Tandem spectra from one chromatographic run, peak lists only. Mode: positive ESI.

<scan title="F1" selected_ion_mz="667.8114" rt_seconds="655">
<mz>117.095 380.247 389.255 409.269 438.290 438.787 447.294 467.311 467.814 496.333 496.836 505.335 525.353 563.376 621.417</mz>
<intensity>48.3 62.9 84.5 75.0 86.9 46.7 100.0 95.2 52.4 64.9 44.3 79.8 48.5 78.7 83.2</intensity>
</scan>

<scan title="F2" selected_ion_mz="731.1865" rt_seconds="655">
<mz>117.095 380.250 388.249 405.250 409.273 438.287 446.288 447.296 467.306 475.310 504.328 504.832 533.349 563.379 667.458 667.799 679.458 682.134 682.464</mz>
<intensity>71.8 71.5 62.5 59.7 88.2 67.1 69.0 92.7 95.3 100.0 70.8 73.4 76.6 64.8 65.6 71.1 63.2 89.0 77.1</intensity>
</scan>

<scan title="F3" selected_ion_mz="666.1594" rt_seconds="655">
<mz>117.095 175.138 331.209 351.229 380.249 389.253 409.270 409.772 438.293 438.792 447.295 467.311 467.814 496.332 505.336 525.354 554.373 563.381 621.419 662.785 663.120 663.453</mz>
<intensity>55.2 36.5 31.0 32.5 43.8 79.7 89.9 44.6 77.6 31.4 100.0 74.1 44.2 75.0 84.0 45.1 30.1 55.4 91.1 34.3 40.5 38.5</intensity>
</scan>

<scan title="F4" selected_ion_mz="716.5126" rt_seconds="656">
<mz>117.095 175.137 389.255 424.276 438.287 447.296 453.298 482.316 621.422 667.463 667.796 668.130 679.463 696.811 697.145 697.478 713.492 713.979 714.235 714.490 714.740 714.976</mz>
<intensity>39.7 29.6 28.4 27.4 26.1 32.7 26.0 30.4 24.7 63.8 48.2 50.4 30.3 48.1 52.7 35.9 35.9 98.6 100.0 62.0 44.9 50.5</intensity>
</scan>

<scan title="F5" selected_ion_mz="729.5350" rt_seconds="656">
<mz>380.253 388.243 389.257 417.262 446.285 447.292 463.292 467.312 504.334 505.335 533.346 562.366 621.417 667.455 667.791 679.457 682.138 682.474 725.828 726.159 726.492 726.826</mz>
<intensity>31.2 29.2 34.5 34.9 58.6 44.9 33.5 32.7 47.3 36.3 33.4 28.8 36.1 38.7 37.3 38.9 33.8 46.6 60.4 84.9 100.0 47.2</intensity>
</scan>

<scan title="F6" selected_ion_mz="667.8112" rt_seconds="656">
<mz>117.096 380.248 389.253 409.269 438.289 447.294 467.312 496.332 496.834 505.337 525.353 563.377 621.419</mz>
<intensity>56.2 60.3 89.6 74.8 95.2 100.0 95.4 88.6 47.8 89.1 50.8 84.8 96.0</intensity>
</scan>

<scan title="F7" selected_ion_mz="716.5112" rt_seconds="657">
<mz>117.095 389.251 409.270 424.275 447.293 453.296 467.307 482.316 496.329 505.335 621.419 667.453 667.792 668.126 668.461 696.809 697.137 713.978 714.235 714.482 714.738 714.977</mz>
<intensity>56.0 41.9 42.6 31.6 42.2 49.1 32.8 34.5 32.9 33.1 36.9 47.5 73.6 100.0 35.0 42.0 35.2 41.0 85.2 76.5 66.6 69.9</intensity>
</scan>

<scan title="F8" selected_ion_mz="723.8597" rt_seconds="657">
<mz>117.095 388.243 389.253 409.269 417.264 438.291 446.287 447.292 460.305 467.810 475.306 496.328 504.327 562.367 667.456 667.791 668.123 668.462 679.465 682.466 682.799 721.476</mz>
<intensity>18.5 22.6 14.5 17.9 22.1 19.1 25.6 14.5 15.4 13.6 18.5 16.8 25.5 16.7 89.4 100.0 39.1 20.6 13.1 17.4 13.9 17.1</intensity>
</scan>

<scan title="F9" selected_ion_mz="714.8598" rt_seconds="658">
<mz>99.085 117.095 175.136 380.248 389.254 395.254 409.272 424.274 447.294 453.297 467.307 482.316 563.377 667.458 667.792 668.124 668.462 679.459 711.484 711.818 712.151 712.488</mz>
<intensity>32.9 35.6 33.5 31.8 30.4 31.0 33.3 48.4 41.5 33.4 30.0 37.9 29.8 94.7 88.0 53.9 29.8 47.9 56.4 100.0 57.6 29.8</intensity>
</scan>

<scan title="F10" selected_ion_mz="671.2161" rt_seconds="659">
<mz>667.457 667.792 668.126 668.461 668.796 669.130</mz>
<intensity>22.9 100.0 88.6 39.1 15.6 5.0</intensity>
</scan>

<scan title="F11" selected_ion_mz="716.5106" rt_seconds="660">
<mz>117.095 389.254 395.253 409.270 424.273 438.290 447.296 453.297 467.314 482.319 496.333 511.339 621.419 667.795 668.125 679.463 709.472 713.989 714.238 714.482 714.739 714.982</mz>
<intensity>56.2 44.3 43.9 52.3 43.3 62.8 52.7 52.8 58.2 45.5 42.9 45.4 39.5 78.8 47.7 42.0 47.1 72.3 100.0 74.9 65.7 47.0</intensity>
</scan>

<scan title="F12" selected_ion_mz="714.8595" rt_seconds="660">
<mz>117.095 175.138 366.232 389.254 395.258 409.272 424.275 447.299 453.299 467.314 482.318 540.358 563.378 651.431 667.458 667.794 668.131 709.473 711.493 711.821 712.153 712.486</mz>
<intensity>33.4 45.0 38.4 47.6 37.4 52.5 38.9 62.8 56.2 39.5 59.3 39.5 45.9 33.8 50.0 100.0 68.2 45.9 37.1 63.1 42.4 35.3</intensity>
</scan>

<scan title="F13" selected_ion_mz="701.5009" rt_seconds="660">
<mz>117.095 132.106 380.252 389.255 409.273 433.282 447.295 460.306 563.376 621.420 679.454 682.137 682.206 682.465 682.805 683.149 697.815 698.147 698.972 699.227 699.476 699.730</mz>
<intensity>36.1 37.4 19.1 29.2 19.9 25.0 19.8 27.6 25.9 32.5 19.0 79.6 36.3 100.0 48.3 22.3 28.4 20.7 41.7 62.3 35.9 26.0</intensity>
</scan>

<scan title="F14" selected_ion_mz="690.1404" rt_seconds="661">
<mz>667.460 667.794 668.128 668.462 668.794 670.944 671.195 671.449 686.468 686.807 687.138 687.476 687.806 688.142 688.229 688.472</mz>
<intensity>82.2 100.0 74.0 33.0 11.5 4.7 3.2 4.0 14.6 39.0 46.4 26.6 11.8 5.4 6.0 8.6</intensity>
</scan>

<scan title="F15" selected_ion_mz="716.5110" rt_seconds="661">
<mz>117.096 424.276 438.293 447.296 453.294 467.312 482.320 496.333 505.338 511.338 679.461 713.990 714.235 714.490 714.735 714.987</mz>
<intensity>52.6 51.7 53.2 59.4 65.8 65.7 60.0 52.5 48.9 48.6 52.0 73.5 100.0 89.2 76.0 46.2</intensity>
</scan>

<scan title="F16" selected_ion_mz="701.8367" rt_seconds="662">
<mz>117.097 175.137 186.129 373.243 389.253 402.264 431.282 438.287 460.309 467.309 496.331 505.336 563.382 621.427 665.443 682.136 682.469 682.804 698.979 699.232 699.483 699.732</mz>
<intensity>32.7 28.0 33.6 28.5 29.9 28.4 29.6 38.2 35.5 31.7 27.7 28.5 38.6 30.4 26.7 63.9 85.4 40.4 35.9 81.7 100.0 63.0</intensity>
</scan>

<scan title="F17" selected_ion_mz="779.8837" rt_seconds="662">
<mz>417.276 461.297 467.318 497.339 504.329 505.354 562.378 583.401 584.387 667.464 667.798 679.466 701.823 716.159 716.494 716.820 725.477 730.840 731.170 731.506 764.857 777.538</mz>
<intensity>35.6 41.4 46.9 41.7 37.3 37.0 36.4 36.7 36.1 54.2 69.7 43.1 49.8 67.9 100.0 37.6 45.8 59.5 79.0 40.2 69.7 43.4</intensity>
</scan>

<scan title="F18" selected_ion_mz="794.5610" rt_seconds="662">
<mz>117.094 175.138 233.178 244.173 425.269 438.294 447.296 461.797 496.335 599.387 667.458 667.784 668.128 701.493 716.160 716.495 716.832 730.834 731.169 765.203 779.869 780.207</mz>
<intensity>39.1 42.0 39.4 32.5 53.0 80.3 47.8 33.9 54.8 33.6 49.3 36.5 86.4 35.4 78.0 100.0 65.8 43.5 47.3 40.6 74.5 49.6</intensity>
</scan>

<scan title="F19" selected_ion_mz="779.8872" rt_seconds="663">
<mz>117.095 273.191 409.267 438.290 447.292 467.310 468.303 577.384 667.448 667.801 679.459 701.478 701.816 702.137 716.159 716.488 716.831 730.838 731.168 731.830 765.187 776.532</mz>
<intensity>43.6 46.9 86.6 50.8 48.2 44.6 62.0 44.9 58.7 68.2 56.4 63.6 54.8 44.3 100.0 69.9 44.3 45.2 52.8 50.8 59.3 48.2</intensity>
</scan>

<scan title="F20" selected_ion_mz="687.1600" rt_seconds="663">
<mz>117.094 175.136 186.127 389.254 409.274 438.287 447.296 467.310 496.336 563.378 621.421 667.458 667.793 668.126 668.461 668.794 670.951 671.196 671.690 679.462 683.481 685.462</mz>
<intensity>5.0 8.0 5.8 8.4 4.2 6.4 5.6 6.2 6.5 5.9 6.3 81.8 100.0 54.7 19.8 8.5 4.5 8.8 8.3 4.8 5.7 7.1</intensity>
</scan>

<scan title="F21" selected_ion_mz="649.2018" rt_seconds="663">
<mz>108.091 115.078 117.096 133.088 175.138 255.163 313.203 371.245 416.267 447.289 475.312 496.340 505.324 511.337 519.335 564.377 584.397 645.680 645.939 646.486 646.972 647.444</mz>
<intensity>31.3 31.3 68.4 34.3 40.1 41.8 36.4 30.9 30.6 59.5 35.4 34.7 29.6 29.9 34.3 29.6 32.0 34.0 34.0 49.3 75.5 100.0</intensity>
</scan>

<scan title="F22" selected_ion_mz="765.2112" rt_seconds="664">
<mz>87.050 132.106 359.235 402.263 424.271 525.357 540.364 667.793 701.813 702.142 709.468 716.153 716.489 716.826 717.502 745.513 745.844 746.186 761.520 762.016 762.518 762.849</mz>
<intensity>23.0 24.0 23.8 33.3 27.9 32.7 25.9 68.5 32.9 24.9 25.2 70.5 100.0 52.8 27.5 36.8 34.7 34.0 42.0 30.1 40.4 25.2</intensity>
</scan>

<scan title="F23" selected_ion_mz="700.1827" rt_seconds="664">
<mz>175.137 371.241 389.254 402.260 409.265 431.284 433.279 447.297 460.302 467.314 489.319 505.338 665.448 679.462 682.467 696.471 696.713 696.808 696.968 697.144 697.212 697.484</mz>
<intensity>38.8 26.5 33.5 26.9 27.8 36.7 30.8 38.4 35.2 25.7 30.2 29.0 25.1 36.8 29.9 35.0 57.4 31.3 100.0 40.9 42.0 55.4</intensity>
</scan>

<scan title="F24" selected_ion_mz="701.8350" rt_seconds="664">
<mz>117.094 175.135 380.252 402.262 431.280 433.280 438.291 447.291 460.307 467.311 489.325 505.335 518.348 547.366 563.378 621.419 679.468 699.229 699.478 699.725</mz>
<intensity>88.1 60.1 79.4 76.5 88.2 74.4 64.1 74.2 61.3 100.0 77.0 82.2 63.7 63.0 62.8 95.0 72.0 67.9 88.2 75.7</intensity>
</scan>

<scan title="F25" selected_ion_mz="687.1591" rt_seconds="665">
<mz>117.096 157.128 175.138 233.179 331.216 389.256 438.292 447.294 467.313 496.333 505.337 525.857 563.370 621.419 667.455 667.790 668.133 668.461 670.933 671.198 679.462 685.454</mz>
<intensity>14.8 12.7 18.6 12.9 10.5 16.1 18.7 28.0 21.1 17.8 12.8 12.0 12.2 18.7 75.6 100.0 48.6 22.1 11.6 10.8 12.3 18.9</intensity>
</scan>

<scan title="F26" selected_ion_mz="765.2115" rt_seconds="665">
<mz>87.049 99.085 117.095 177.116 438.282 439.284 468.299 526.343 613.408 667.792 679.463 701.489 701.813 702.148 716.154 716.497 716.828 717.150 745.845 750.178 762.007 762.558</mz>
<intensity>41.2 67.6 48.9 47.2 55.7 51.1 37.9 40.9 37.1 50.0 51.7 50.8 100.0 47.2 78.8 73.1 75.8 48.6 44.5 49.7 53.6 45.9</intensity>
</scan>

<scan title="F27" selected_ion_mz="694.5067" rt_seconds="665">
<mz>117.094 373.241 375.235 380.248 402.265 409.269 431.284 431.785 433.280 438.289 438.792 447.297 460.304 467.310 489.324 496.331 518.345 668.128 668.460 692.220 692.471 692.955</mz>
<intensity>63.4 59.8 58.1 56.5 85.6 79.6 100.0 64.7 49.8 66.6 49.6 52.6 83.5 61.8 63.3 68.7 60.4 67.1 49.9 53.9 49.2 66.3</intensity>
</scan>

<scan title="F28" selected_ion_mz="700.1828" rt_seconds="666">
<mz>117.095 175.137 380.248 389.251 409.271 431.281 438.292 447.296 460.301 467.311 489.324 496.334 505.331 518.343 525.354 563.380 679.463 696.715 696.962 697.148 697.217 697.475</mz>
<intensity>36.1 35.1 36.8 36.2 38.4 43.4 34.9 41.0 39.9 42.2 43.9 31.6 39.5 37.4 38.7 32.3 40.8 86.5 100.0 44.6 79.9 50.5</intensity>
</scan>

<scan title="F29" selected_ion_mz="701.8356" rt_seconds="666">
<mz>117.096 389.254 402.260 409.269 433.281 438.289 447.291 460.302 467.308 489.323 489.825 505.338 518.348 563.376 621.414 665.449 679.462 699.479</mz>
<intensity>57.5 55.8 52.4 91.4 60.7 72.5 65.2 90.5 59.0 100.0 56.3 66.0 52.5 65.0 51.8 54.4 59.4 70.5</intensity>
</scan>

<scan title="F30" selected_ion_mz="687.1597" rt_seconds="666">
<mz>117.096 186.130 313.204 351.227 380.251 389.252 409.267 409.773 438.289 438.790 447.294 467.310 496.329 505.336 563.376 621.417 667.457 667.795 668.124 668.461 679.461 685.452</mz>
<intensity>37.7 26.8 27.2 27.1 52.4 50.5 52.5 33.6 53.1 29.6 56.5 76.6 40.2 48.4 32.0 54.6 100.0 80.5 47.1 25.7 64.2 74.6</intensity>
</scan>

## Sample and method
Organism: Mus musculus
Instrument: impact
Study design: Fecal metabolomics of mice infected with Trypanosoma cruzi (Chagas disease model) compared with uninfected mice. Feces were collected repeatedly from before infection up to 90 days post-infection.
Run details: time: day 24 post-infection; latitude and longitude as deposited: 32.84 N, 117.26 W; health: Chagas disease (infected); method: LC-MS C18 positive ESI, maXis Impact; infection phase: post; extract: 50% methanol; material: feces; treatment: Trypanosoma cruzi infection (CL+Luc)
Repository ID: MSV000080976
